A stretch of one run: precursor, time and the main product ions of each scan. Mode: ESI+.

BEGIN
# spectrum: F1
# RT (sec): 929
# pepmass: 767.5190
          Product m/z  relative abundance %
-------------------------------------------
              767.510                 100.0
              761.208                  15.0
              752.788                  16.5
              738.471                  18.0
              729.450                  26.3
              727.479                  17.3
              726.962                  16.5
              726.554                  15.8
              682.476                  45.9
              678.447                  15.0
              669.434                  14.3
              613.324                  65.4
              542.411                  15.0
              540.773                  15.0
              447.300                  13.5
              404.184                  15.8
              269.255                  17.3
              201.056                  15.8
END

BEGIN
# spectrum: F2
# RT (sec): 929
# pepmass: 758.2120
          Product m/z  relative abundance %
-------------------------------------------
              577.078                  20.1
              503.126                  14.0
              503.106                  19.0
              468.790                   9.6
              431.309                  15.0
              430.087                  18.6
              429.094                 100.0
              415.047                  15.6
              409.775                   7.5
              404.110                  26.7
              356.074                  18.3
              341.025                  20.7
              331.212                   8.7
              281.053                  84.7
              221.088                  19.9
              221.078                  13.1
              215.119                   7.5
              147.067                   7.5
END

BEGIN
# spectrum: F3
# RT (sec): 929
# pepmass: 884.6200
          Product m/z  relative abundance %
-------------------------------------------
              868.913                  29.1
              844.561                  21.4
              799.760                  23.1
              784.529                  19.7
              748.725                  23.1
              741.546                  47.0
              738.557                 100.0
              717.479                  19.7
              698.523                  25.6
              553.064                  22.2
              549.368                  20.5
              516.917                  17.9
              409.754                  20.5
              397.188                  28.2
              362.898                  23.1
              328.270                  23.1
              271.840                  25.6
               98.069                  20.5
END

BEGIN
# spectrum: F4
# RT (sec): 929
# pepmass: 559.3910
          Product m/z  relative abundance %
-------------------------------------------
              559.391                 100.0
              344.990                  31.4
              305.164                  26.0
              305.126                  19.5
              304.980                  20.5
              281.202                  38.9
              256.257                  19.5
              231.056                  30.3
              219.206                  21.6
              133.083                  22.7
              107.967                  21.6
END

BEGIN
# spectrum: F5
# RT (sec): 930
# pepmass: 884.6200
          Product m/z  relative abundance %
-------------------------------------------
              884.626                  51.4
              857.251                  31.1
              844.589                  44.6
              841.532                  37.8
              795.551                  31.1
              765.519                  40.6
              758.995                  27.0
              739.516                  55.4
              738.513                  36.5
              606.545                  81.1
              545.351                  28.4
              516.846                 100.0
              349.125                  27.0
              306.208                  44.6
              269.290                  90.5
              233.915                  58.1
              214.136                  31.1
              101.092                  29.7
END

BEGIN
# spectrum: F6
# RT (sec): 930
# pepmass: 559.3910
          Product m/z  relative abundance %
-------------------------------------------
              478.959                  77.4
              365.011                  64.5
              361.287                  67.7
              283.269                  90.3
              282.188                  70.9
              262.147                  58.1
              197.085                 100.0
END

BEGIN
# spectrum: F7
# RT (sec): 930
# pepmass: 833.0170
          Product m/z  relative abundance %
-------------------------------------------
              750.945                  32.0
              621.982                  26.7
              578.873                  28.0
              578.484                  37.3
              564.273                  26.7
              415.032                  24.0
              355.074                 100.0
              311.190                  26.7
              233.161                  32.0
              206.925                  33.3
END

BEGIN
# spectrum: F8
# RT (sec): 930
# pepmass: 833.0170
          Product m/z  relative abundance %
-------------------------------------------
              819.476                  23.1
              811.499                  30.8
              793.458                  37.2
              749.979                  52.6
              740.537                  42.3
              714.994                 100.0
              686.207                  25.6
              653.220                  34.6
              493.858                  25.6
              355.064                  44.2
              187.114                  30.8
              175.134                  43.6
              117.088                  35.9
               80.947                  23.1
END

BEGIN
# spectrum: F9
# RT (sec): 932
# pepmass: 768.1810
          Product m/z  relative abundance %
-------------------------------------------
              765.491                  32.3
              757.658                  19.6
              745.302                  20.6
              738.523                  41.6
              736.889                  45.1
              700.254                  23.5
              681.456                  19.6
              635.453                  20.6
              620.420                  56.8
              612.919                  47.1
              563.390                  33.3
              551.499                  49.0
              540.355                 100.0
              427.985                  19.6
              389.247                  21.6
              233.175                  19.6
              117.086                  35.3
               96.927                  34.3
END

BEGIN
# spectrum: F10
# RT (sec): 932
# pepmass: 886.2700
          Product m/z  relative abundance %
-------------------------------------------
              886.277                 100.0
              845.885                   3.1
              824.122                   3.5
              823.607                   3.8
              820.659                   4.9
              758.019                   3.1
              740.468                   4.4
              677.338                   6.3
              667.786                   4.4
              660.600                   4.2
              632.098                   3.8
              610.965                   3.7
              335.887                   4.2
              293.898                   4.2
              223.099                   5.4
END

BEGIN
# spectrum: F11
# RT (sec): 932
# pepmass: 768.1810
          Product m/z  relative abundance %
-------------------------------------------
              761.374                  40.4
              740.522                  36.6
              738.469                  55.8
              686.977                 100.0
              674.175                  40.4
              669.473                  40.4
              626.904                  36.6
              615.543                  57.7
              562.370                  38.5
              541.119                  38.5
              535.515                  63.5
              524.344                  38.5
              519.058                  38.5
              401.193                  38.5
              370.384                  61.5
              351.167                  36.6
              183.063                  36.6
               59.052                  48.1
END

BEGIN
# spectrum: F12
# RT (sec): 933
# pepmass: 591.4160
          Product m/z  relative abundance %
-------------------------------------------
              551.345                  28.4
              551.326                  55.1
              545.380                  13.9
              506.149                  10.3
              495.270                 100.0
              495.249                  32.1
              439.355                  12.9
              439.209                  37.7
              437.210                  12.4
              397.331                  11.9
              370.927                  12.4
              355.065                  10.3
              298.293                   9.8
              277.921                   9.8
              253.039                   9.8
              189.087                  23.7
              178.122                  31.0
              123.111                  11.3
END

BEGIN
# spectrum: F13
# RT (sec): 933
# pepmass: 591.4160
          Product m/z  relative abundance %
-------------------------------------------
              591.420                  38.1
              551.334                  24.4
              551.319                   8.0
              496.270                   5.7
              495.268                 100.0
              467.302                   3.6
              439.237                   4.1
              439.204                  18.2
              400.255                   4.9
              389.343                   4.7
              286.195                   5.1
              235.210                   4.1
              107.965                   3.6
END

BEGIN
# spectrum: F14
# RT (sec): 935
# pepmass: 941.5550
          Product m/z  relative abundance %
-------------------------------------------
              941.542                   6.4
              912.659                   4.7
              881.748                   3.6
              857.744                   3.1
              812.874                   3.3
              728.984                   3.1
              589.965                   3.3
              537.382                   5.4
              471.308                   3.6
              447.297                   3.1
              280.095                   4.3
              279.107                  20.6
              279.094                 100.0
              278.114                   4.0
              207.919                   5.1
              192.079                   6.7
END

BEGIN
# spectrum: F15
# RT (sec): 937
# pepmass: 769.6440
          Product m/z  relative abundance %
-------------------------------------------
              769.655                  19.6
              707.538                  19.6
              699.407                  21.6
              687.467                  20.6
              686.435                  53.9
              685.441                 100.0
              643.991                  20.6
              621.421                  21.6
              551.328                  19.6
              526.353                  27.5
              472.098                  20.6
              362.921                  34.3
              279.178                  20.6
              260.943                  18.6
              145.101                  19.6
              109.079                  18.6
              109.071                  20.6
              108.085                  24.5
END

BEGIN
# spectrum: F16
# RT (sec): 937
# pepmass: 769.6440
          Product m/z  relative abundance %
-------------------------------------------
              765.078                   9.1
              760.430                  12.8
              757.205                   6.3
              744.489                   6.3
              686.456                  12.5
              685.526                   6.6
              685.439                 100.0
              667.135                   6.9
              663.466                   6.3
              641.101                   6.0
              568.384                  32.0
              493.386                   6.3
              450.289                   6.9
              331.206                   5.6
              309.140                   6.6
              258.888                  10.0
              108.080                   5.6
               81.031                   9.7
END

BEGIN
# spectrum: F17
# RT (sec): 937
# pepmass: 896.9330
          Product m/z  relative abundance %
-------------------------------------------
              896.935                 100.0
              865.597                   7.7
              857.450                   5.6
              845.535                   5.9
              842.308                   6.5
              789.541                   6.5
              726.221                  11.3
              686.466                   6.2
              685.446                   5.9
              685.426                   6.2
              660.160                   5.6
              619.501                   7.1
              602.125                   6.5
              235.133                   6.2
              234.214                   5.6
              234.150                  15.1
              166.098                   7.4
              107.974                   5.3
END

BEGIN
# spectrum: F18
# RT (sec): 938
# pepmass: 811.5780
          Product m/z  relative abundance %
-------------------------------------------
              784.530                  28.6
              770.062                  30.2
              726.020                  44.4
              694.127                  31.7
              679.484                  84.1
              678.458                  66.6
              675.222                  42.9
              664.434                  31.7
              586.405                  31.7
              559.337                  36.5
              529.378                  30.2
              514.404                 100.0
              501.357                  44.4
              496.842                  49.2
              403.204                  28.6
              360.046                  33.3
              250.907                  65.1
              173.148                  28.6
END

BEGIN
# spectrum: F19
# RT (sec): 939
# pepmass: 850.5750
          Product m/z  relative abundance %
-------------------------------------------
              850.574                  10.6
              841.593                  14.0
              839.736                  24.0
              831.336                 100.0
              806.704                  29.1
              769.390                  11.2
              768.530                  10.6
              694.944                  10.6
              685.438                  13.4
              682.197                  30.2
              658.010                  14.0
              646.413                  13.4
              555.497                  10.1
              490.315                  18.4
              475.571                  16.2
              373.103                  11.7
              234.179                  12.9
              186.123                  11.7
END

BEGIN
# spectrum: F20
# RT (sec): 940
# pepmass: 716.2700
          Product m/z  relative abundance %
-------------------------------------------
              700.437                  66.7
              699.709                 100.0
              671.501                  66.7
              569.356                  70.4
              503.311                  88.9
              403.867                  70.4
              283.165                  66.7
              191.122                  74.1
END

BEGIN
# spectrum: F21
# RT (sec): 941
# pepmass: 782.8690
          Product m/z  relative abundance %
-------------------------------------------
              701.966                  48.0
              691.940                  54.8
              633.432                  38.4
              612.988                  60.3
              580.925                  35.6
              576.379                  35.6
              563.388                  35.6
              526.695                  34.3
              505.337                  82.2
              494.386                  37.0
              489.846                 100.0
              475.938                  45.2
              467.309                  35.6
              390.253                  32.9
              358.988                  34.3
              233.175                  57.6
              207.126                  34.3
              117.093                  47.3
END

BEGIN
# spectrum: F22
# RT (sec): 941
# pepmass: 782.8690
          Product m/z  relative abundance %
-------------------------------------------
              755.379                  69.0
              743.587                  47.6
              717.481                  73.8
              700.976                  52.4
              653.109                  52.4
              593.363                  50.0
              576.389                  47.6
              547.380                  57.2
              523.305                  47.6
              439.283                  92.8
              430.119                  45.2
              380.242                  52.4
              289.359                  47.6
              289.246                 100.0
              243.161                  92.8
              237.128                  52.4
              177.119                  83.3
              173.108                  47.6
END

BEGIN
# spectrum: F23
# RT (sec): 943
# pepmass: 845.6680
          Product m/z  relative abundance %
-------------------------------------------
              845.670                 100.0
              800.686                   5.9
              715.525                   6.8
              703.474                   6.2
              702.566                   6.5
              676.946                  10.0
              650.443                  12.6
              643.456                   7.6
              631.473                   5.9
              629.425                   7.6
              628.608                   6.2
              467.286                   7.6
              439.269                   5.6
              424.271                   5.9
              362.876                   5.6
              325.298                   5.9
              299.157                  46.4
              175.131                   5.9
END

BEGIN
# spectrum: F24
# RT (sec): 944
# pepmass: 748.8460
          Product m/z  relative abundance %
-------------------------------------------
              733.130                  74.2
              730.501                  90.3
              681.456                  87.1
              680.483                  80.6
              652.469                  74.2
              643.436                  77.4
              554.879                  80.6
              536.333                  80.6
              468.803                  80.6
              467.811                  80.6
              454.540                  80.6
              438.284                  96.7
              437.774                  70.9
              403.172                 100.0
              191.108                  77.4
              175.150                  87.1
              157.119                  67.7
              127.076                  77.4
END

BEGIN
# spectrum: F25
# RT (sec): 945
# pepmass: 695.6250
          Product m/z  relative abundance %
-------------------------------------------
              691.785                  44.7
              680.948                  54.7
              678.593                  54.7
              667.464                 100.0
              667.445                  48.8
              636.789                  44.7
              611.123                  57.2
              610.888                  54.7
              529.723                  52.2
              495.993                  52.2
              451.297                  47.2
              389.241                  47.2
              385.395                  44.7
END

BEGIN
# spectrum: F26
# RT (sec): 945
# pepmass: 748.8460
          Product m/z  relative abundance %
-------------------------------------------
              717.979                  50.0
              665.300                  47.7
              563.385                  45.5
              562.896                  65.9
              511.258                  56.8
              497.382                  45.5
              460.174                  54.5
              386.888                  43.2
              362.892                  45.5
              360.877                  47.7
              347.202                  70.4
              324.888                  63.6
              281.187                  47.7
              266.185                  65.9
              211.102                  47.7
              186.134                 100.0
              185.114                  59.1
               89.062                  45.5
END

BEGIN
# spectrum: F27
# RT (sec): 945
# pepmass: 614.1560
          Product m/z  relative abundance %
-------------------------------------------
              580.143                  28.2
              494.048                  25.8
              492.169                  25.8
              419.040                  35.2
              373.093                  24.8
              360.062                  23.3
              359.076                  28.5
              359.065                  56.9
              358.070                  94.6
              358.057                  32.2
              357.073                 100.0
              356.089                  23.3
              356.068                  74.7
              283.054                  37.2
              268.004                  31.7
              223.080                  22.8
              147.065                  34.7
              133.086                  33.2
END

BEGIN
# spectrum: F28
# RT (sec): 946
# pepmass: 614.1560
          Product m/z  relative abundance %
-------------------------------------------
              419.032                  22.6
              418.032                  18.5
              360.060                  45.0
              359.083                  22.6
              359.066                  98.1
              358.068                  59.4
              357.079                  82.6
              357.065                 100.0
              356.085                  28.8
              356.071                  36.9
              283.047                  18.1
              282.067                  15.7
              281.053                  33.8
              268.990                  41.5
              225.088                  15.7
              223.089                  19.6
              221.084                  57.5
              133.092                  22.6
END

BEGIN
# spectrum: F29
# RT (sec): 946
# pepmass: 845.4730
          Product m/z  relative abundance %
-------------------------------------------
              843.597                  61.5
              824.282                  74.4
              818.299                  87.1
              790.564                  56.4
              784.179                  51.3
              715.212                 100.0
              701.397                  61.5
              698.961                 100.0
              497.304                  51.3
              482.940                  51.3
              447.945                  82.0
              365.170                  84.6
              343.218                  59.0
              312.928                  59.0
              297.078                  59.0
              247.830                  84.6
              117.093                  48.7
              107.967                  51.3
END

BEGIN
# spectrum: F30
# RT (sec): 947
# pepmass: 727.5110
          Product m/z  relative abundance %
-------------------------------------------
              691.442                   3.5
              687.457                  12.1
              687.428                  13.0
              686.438                 100.0
              685.445                   8.6
              685.410                   3.3
              682.649                   5.4
              671.731                   3.3
              656.429                   3.9
              600.998                   3.7
              565.540                   5.2
              483.826                  10.8
              481.285                   4.8
              337.145                   4.6
              215.133                   4.5
              125.062                   5.2
END

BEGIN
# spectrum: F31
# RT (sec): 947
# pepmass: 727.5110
          Product m/z  relative abundance %
-------------------------------------------
              727.507                  10.1
              691.783                   4.5
              687.463                  10.4
              687.440                   4.7
              686.448                 100.0
              686.426                  71.5
              686.304                   8.2
              680.476                   9.0
              642.333                   5.3
              546.332                   4.3
              534.908                   4.1
              483.365                   7.6
              295.117                   4.1
              289.213                   4.9
              285.186                   4.1
              219.030                   6.3
              159.094                   3.9
              104.110                   4.7
END

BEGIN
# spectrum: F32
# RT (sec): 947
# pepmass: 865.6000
          Product m/z  relative abundance %
-------------------------------------------
              847.724                  37.5
              823.936                  32.2
              786.907                  73.2
              781.650                  42.9
              775.498                  32.2
              621.445                  32.2
              517.154                  35.7
              441.800                  44.6
              321.201                  48.2
              244.157                  64.3
              198.874                 100.0
              193.149                  59.0
              173.121                  44.6
              133.088                  39.3
END

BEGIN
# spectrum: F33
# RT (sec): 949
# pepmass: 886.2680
          Product m/z  relative abundance %
-------------------------------------------
              886.268                 100.0
              877.145                   9.0
              866.591                   4.2
              818.892                   7.2
              790.776                   5.1
              762.492                   5.1
              732.240                  10.2
              725.567                   4.2
              716.127                   4.4
              715.919                   5.3
              655.639                   6.0
              636.003                   4.4
              578.996                   4.2
              538.380                   4.2
              459.357                   5.8
              263.139                   5.6
END

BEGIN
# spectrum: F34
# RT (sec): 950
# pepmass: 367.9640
          Product m/z  relative abundance %
-------------------------------------------
              327.978                   8.2
              327.966                  23.9
              327.083                   3.2
              326.965                 100.0
              165.057                   4.0
              123.048                   6.2
END

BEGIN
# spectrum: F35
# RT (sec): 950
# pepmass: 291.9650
          Product m/z  relative abundance %
-------------------------------------------
              251.986                   3.3
              251.966                  17.1
              250.995                   3.4
              250.971                 100.0
              248.955                   3.3
              222.940                   8.2
              201.050                  10.0
              186.138                   4.1
              179.069                   4.6
              123.117                   3.3
               91.049                   3.3
END

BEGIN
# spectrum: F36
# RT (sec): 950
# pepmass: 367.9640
          Product m/z  relative abundance %
-------------------------------------------
              363.125                   6.0
              328.962                   3.2
              327.980                  31.2
              327.964                  15.8
              326.966                 100.0
              289.958                   3.8
              281.699                   3.6
              254.187                   5.7
              185.135                   4.1
              165.049                   4.1
              110.107                   4.1
               80.022                   3.2
               67.059                   3.5
END

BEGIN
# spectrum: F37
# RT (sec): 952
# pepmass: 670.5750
          Product m/z  relative abundance %
-------------------------------------------
              670.583                 100.0
              653.428                   7.3
              625.451                   5.3
              593.874                   4.8
              588.994                   4.8
              588.976                   6.6
              554.558                   4.4
              493.327                   7.0
              470.432                   4.2
              459.299                   5.9
              381.223                   5.7
              333.985                   4.0
              298.182                   6.8
              240.940                   5.1
              215.146                   6.6
              136.103                   4.0
              117.091                   4.4
END

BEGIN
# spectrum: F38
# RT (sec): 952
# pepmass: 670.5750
          Product m/z  relative abundance %
-------------------------------------------
              643.534                  46.7
              630.498                 100.0
              471.385                  36.7
              404.371                  43.3
              369.022                  31.7
              311.300                  35.0
              210.147                  33.3
              113.982                  30.0
END

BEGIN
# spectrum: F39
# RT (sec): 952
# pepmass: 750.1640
          Product m/z  relative abundance %
-------------------------------------------
              750.171                 100.0
              729.483                  23.0
              679.428                  13.9
              607.410                  16.4
              555.930                  12.1
              487.317                  10.9
              469.092                  12.7
              463.251                  10.9
              387.167                  10.9
              345.212                  11.5
              311.085                  11.5
              273.108                  15.2
              123.938                  12.1
              115.078                  12.7
END

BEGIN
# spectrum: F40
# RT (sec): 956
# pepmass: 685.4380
          Product m/z  relative abundance %
-------------------------------------------
              628.554                  42.4
              603.414                  33.3
              596.384                  45.5
              505.349                  78.8
              449.147                  37.9
              446.291                  39.4
              438.799                  37.9
              430.083                  36.4
              389.037                  36.4
              362.897                  42.4
              351.245                  84.9
              309.860                  31.8
              255.232                  36.4
              215.148                  50.0
              157.102                  33.3
              117.099                 100.0
               81.031                  36.4
               59.053                  75.8
END

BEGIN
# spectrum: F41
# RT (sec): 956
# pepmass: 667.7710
          Product m/z  relative abundance %
-------------------------------------------
              657.493                  30.1
              628.738                  26.0
              628.387                  27.4
              583.142                  26.0
              582.988                  30.1
              551.449                  34.2
              527.328                  69.9
              525.341                 100.0
              504.827                  38.4
              487.327                  27.4
              480.000                  26.0
              409.271                  38.4
              349.189                  71.3
              338.147                  26.0
              285.074                  24.7
              277.916                  35.6
END

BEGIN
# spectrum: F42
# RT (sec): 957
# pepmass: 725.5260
          Product m/z  relative abundance %
-------------------------------------------
              708.334                   5.0
              686.786                   3.1
              686.447                  11.0
              685.437                 100.0
              642.945                   3.1
              445.243                   7.2
              206.139                   3.9
              151.082                   3.5
END

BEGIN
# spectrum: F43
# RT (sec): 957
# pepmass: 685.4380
          Product m/z  relative abundance %
-------------------------------------------
              641.004                  74.1
              619.414                  81.9
              612.908                  50.7
              601.414                  50.7
              584.401                  56.5
              582.376                  48.7
              554.261                  50.7
              438.283                  44.8
              409.265                  83.8
              380.257                  89.7
              379.229                  64.3
              362.910                  48.7
              346.141                  58.5
              329.138                  46.8
              321.693                  42.9
              251.186                  66.3
              211.121                  54.6
              186.132                 100.0
END

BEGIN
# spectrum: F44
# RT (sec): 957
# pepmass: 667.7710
          Product m/z  relative abundance %
-------------------------------------------
              638.296                  36.5
              583.383                  51.9
              550.363                  75.0
              542.336                  44.2
              540.968                 100.0
              525.858                  36.5
              503.306                  34.6
              497.999                  42.3
              473.987                  84.6
              471.011                  42.3
              449.245                  42.3
              379.226                  51.9
              338.206                  48.1
              311.300                  82.7
              214.074                  42.3
              155.083                  48.1
              153.132                  44.2
END

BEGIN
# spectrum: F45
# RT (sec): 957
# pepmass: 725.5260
          Product m/z  relative abundance %
-------------------------------------------
              725.528                  12.9
              686.445                  12.5
              685.438                 100.0
              658.585                   3.8
              472.085                   4.8
              429.290                   3.5
              380.240                   3.6
              251.171                   3.8
              210.152                   4.2
               64.970                   5.0
END

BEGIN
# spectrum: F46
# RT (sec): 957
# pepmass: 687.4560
          Product m/z  relative abundance %
-------------------------------------------
              682.392                  62.5
              675.758                  59.4
              670.598                  68.8
              624.339                  62.5
              598.474                  68.8
              432.096                 100.0
              367.989                  59.4
              367.923                  62.5
              354.205                  65.7
              261.115                  65.7
              195.180                  65.7
              177.112                  56.3
END

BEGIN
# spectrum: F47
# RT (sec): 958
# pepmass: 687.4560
          Product m/z  relative abundance %
-------------------------------------------
              687.461                 100.0
              646.593                   3.1
              627.536                   5.3
              588.056                   4.3
              477.713                   5.4
              432.172                   3.3
              385.173                   3.0
              287.033                   3.1
              281.191                   3.8
              274.113                   3.0
              133.085                   7.6
               87.049                   4.1
END

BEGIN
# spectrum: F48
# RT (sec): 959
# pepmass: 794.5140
          Product m/z  relative abundance %
-------------------------------------------
              758.580                  42.2
              757.801                  55.5
              753.004                  60.0
              749.526                  40.0
              712.988                  42.2
              709.891                  55.5
              683.917                  51.1
              634.078                  46.7
              621.403                  46.7
              588.467                  53.4
              563.472                  53.4
              539.951                  44.5
              468.125                  40.0
              241.141                  84.4
              214.135                  42.2
              212.938                 100.0
              159.137                  48.9
               89.063                  55.5
END

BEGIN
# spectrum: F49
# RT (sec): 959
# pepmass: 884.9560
          Product m/z  relative abundance %
-------------------------------------------
              844.943                  62.2
              843.713                 100.0
              843.527                  64.9
              803.974                  67.6
              799.052                  56.8
              737.498                  48.6
              733.681                  64.9
              697.425                  89.2
              671.784                  48.6
              644.913                  62.2
              359.250                  56.8
              349.257                  54.0
              295.177                  54.0
              281.197                  48.6
              158.089                  73.0
               69.043                  56.8
END

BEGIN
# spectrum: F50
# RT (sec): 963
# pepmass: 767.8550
          Product m/z  relative abundance %
-------------------------------------------
              702.443                  77.8
              679.444                  60.0
              644.546                  73.3
              622.434                  42.2
              621.424                  57.8
              583.889                  44.4
              524.197                 100.0
              447.286                  55.6
              422.898                  55.6
              405.304                  42.2
              387.234                  44.4
              328.999                  48.9
              201.179                  62.2
              175.135                  57.8
END

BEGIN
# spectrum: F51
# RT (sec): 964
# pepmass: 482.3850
          Product m/z  relative abundance %
-------------------------------------------
              442.296                  28.8
              441.317                  23.8
              441.298                 100.0
              362.244                   6.0
              357.029                   5.0
              331.159                   6.8
              330.079                   6.8
              317.207                   6.0
              315.169                  10.0
              283.178                   4.7
              195.124                   5.0
              134.091                   5.5
              134.085                   5.3
              133.090                   5.5
              133.085                   8.5
               89.060                  20.5
END

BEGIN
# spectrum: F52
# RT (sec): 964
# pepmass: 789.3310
          Product m/z  relative abundance %
-------------------------------------------
              774.076                  46.9
              762.404                  36.7
              747.234                  59.2
              727.655                  38.8
              706.993                  61.2
              704.551                  46.9
              701.540                  55.1
              609.655                  79.6
              552.948                  49.0
              419.847                 100.0
              414.137                  44.9
              346.080                  40.8
              333.193                  36.7
              327.961                  38.8
              233.175                  44.9
              129.101                  36.7
END

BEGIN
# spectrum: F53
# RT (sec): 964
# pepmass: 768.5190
          Product m/z  relative abundance %
-------------------------------------------
              768.512                  87.6
              700.838                  83.1
              699.493                  32.6
              642.929                  25.8
              637.573                  25.8
              613.890                  33.7
              569.937                  56.2
              525.864                 100.0
              498.348                  28.1
              496.319                  55.0
              461.784                  24.7
              427.946                  29.2
              408.263                  25.8
              397.078                  30.3
              378.890                  37.1
              359.243                  29.2
              233.814                  24.7
              186.129                  34.8
END

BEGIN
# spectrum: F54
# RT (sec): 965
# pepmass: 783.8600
          Product m/z  relative abundance %
-------------------------------------------
              783.862                 100.0
              774.742                   5.5
              768.747                  10.7
              681.378                   5.2
              670.442                   5.2
              641.445                   5.2
              620.394                   5.5
              617.447                   5.2
              614.445                   6.4
              429.291                   6.9
              353.854                   5.8
              291.703                   5.2
              263.118                   5.8
              257.153                   5.2
              188.100                   5.2
              183.214                  10.7
              124.084                   6.9
              101.097                  14.5
END

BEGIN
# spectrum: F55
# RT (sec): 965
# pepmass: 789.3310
          Product m/z  relative abundance %
-------------------------------------------
              780.019                  42.3
              771.753                  46.2
              759.473                  34.6
              749.593                  42.3
              729.633                  46.2
              713.720                 100.0
              609.850                  38.5
              551.843                  44.2
              535.017                  61.5
              391.203                  51.9
              289.147                  40.4
              281.252                  34.6
              245.070                  50.0
              201.124                  63.5
              193.112                  46.2
              133.088                  34.6
              115.071                  53.8
              101.099                  48.1
END

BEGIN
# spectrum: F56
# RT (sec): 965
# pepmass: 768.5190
          Product m/z  relative abundance %
-------------------------------------------
              731.591                  44.8
              729.468                  31.3
              722.487                  43.3
              686.973                  29.8
              610.047                  41.8
              598.948                  31.3
              583.281                  37.3
              553.865                  76.1
              545.354                  34.3
              519.954                  49.2
              513.310                  41.8
              448.290                  26.8
              396.942                  31.3
              378.264                  34.3
              253.164                  40.3
              252.161                  31.3
              233.173                 100.0
              131.059                  31.3
END

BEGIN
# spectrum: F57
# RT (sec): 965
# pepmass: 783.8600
          Product m/z  relative abundance %
-------------------------------------------
              743.577                  58.1
              738.875                  71.0
              615.897                  67.7
              612.510                 100.0
              580.912                  71.0
              562.987                  64.5
              482.080                  58.1
              297.019                  90.3
              251.183                  83.9
              233.173                  67.7
              169.017                  80.6
              111.115                  64.5
END

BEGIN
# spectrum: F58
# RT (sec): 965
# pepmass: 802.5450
          Product m/z  relative abundance %
-------------------------------------------
              788.917                  55.3
              780.984                  60.5
              761.615                  50.0
              757.009                  68.4
              746.027                  50.0
              729.567                  57.9
              679.473                  65.8
              655.454                  63.2
              576.869                  50.0
              555.132                  50.0
              525.858                  68.4
              505.335                  65.8
              504.385                 100.0
              467.776                  68.4
              448.301                  52.6
              356.075                  55.3
              319.218                  89.5
              186.116                  55.3
END

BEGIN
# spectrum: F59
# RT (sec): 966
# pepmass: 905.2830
          Product m/z  relative abundance %
-------------------------------------------
              905.290                 100.0
              876.594                   7.3
              863.809                   8.0
              806.551                   6.5
              776.596                   7.3
              614.649                   8.4
              565.522                   7.6
              535.826                   6.5
              488.048                  11.3
              437.794                   8.0
              434.335                  11.3
              429.092                  29.4
              398.070                   7.3
              390.415                  12.0
              355.084                   7.6
              355.065                   8.0
              337.888                  10.5
              242.058                   8.0
END

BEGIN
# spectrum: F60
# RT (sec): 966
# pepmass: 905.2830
          Product m/z  relative abundance %
-------------------------------------------
              905.277                 100.0
              853.865                  19.7
              786.524                  19.1
              721.555                  13.8
              685.797                  23.7
              678.483                  13.2
              612.417                  16.5
              604.435                  13.8
              544.213                  16.5
              503.113                  18.4
              429.093                  57.7
              429.082                  21.7
              387.303                  13.2
              355.067                  40.1
              281.062                  17.8
              281.024                  14.5
              260.930                  13.2
END

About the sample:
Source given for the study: cover crops
Preparation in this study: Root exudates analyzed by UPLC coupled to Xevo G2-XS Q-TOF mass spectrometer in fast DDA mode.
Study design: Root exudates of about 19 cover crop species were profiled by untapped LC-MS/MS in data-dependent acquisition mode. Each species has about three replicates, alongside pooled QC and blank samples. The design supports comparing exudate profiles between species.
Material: root exudate
Project: CoverCrop RootExudates LCMS/MS DDA
Accession: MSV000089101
